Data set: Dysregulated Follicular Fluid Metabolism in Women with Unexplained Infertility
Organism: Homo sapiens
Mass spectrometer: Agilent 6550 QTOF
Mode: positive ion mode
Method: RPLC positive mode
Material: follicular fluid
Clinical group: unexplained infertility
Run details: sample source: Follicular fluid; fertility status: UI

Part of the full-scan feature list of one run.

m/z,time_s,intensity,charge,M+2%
146.064,1285,6.5e2,-,-
145.074,1285,5.0e2,-,-
265.251,1285,4.1e2,-,-
145.101,1285,2.8e2,-,-
120.048,1286,9.5e2,-,-
129.054,1286,5.5e2,-,-
265.059,1286,4.5e2,-,-
115.074,1286,4.4e2,-,-
376.257,1286,3.7e2,-,-
207.136,1286,3.4e2,-,-
255.107,1287,4.6e2,-,-
205.048,1287,4.1e2,-,-
221.113,1287,3.9e2,-,-
150.055,1287,3.6e2,-,-
160.095,1287,3.5e2,-,-
201.100,1288,6.0e2,-,-
124.084,1288,4.5e2,-,-
205.084,1288,4.3e2,-,-
101.059,1288,3.9e2,-,-
211.089,1288,3.7e2,-,-
182.079,1288,3.6e2,-,-
173.998,1288,3.1e2,-,-
155.040,1290,3.6e2,-,-
134.886,1291,3.7e2,-,-
434.856,1291,2.8e2,-,-
145.038,1292,7.2e2,-,-
202.179,1292,5.0e2,-,-
227.076,1292,4.8e2,-,-
384.332,1292,4.4e2,-,-
392.285,1292,4.0e2,-,-
663.451,1292,2.6e2,-,-
120.051,1294,7.0e2,-,-
250.802,1294,6.3e2,-,-
143.083,1294,3.9e2,-,-
182.016,1294,3.9e2,-,-
209.152,1294,3.1e2,-,-
181.064,1295,5.1e2,-,-
118.065,1295,4.6e2,-,-
192.017,1295,4.6e2,-,-
542.591,1295,3.6e2,-,-
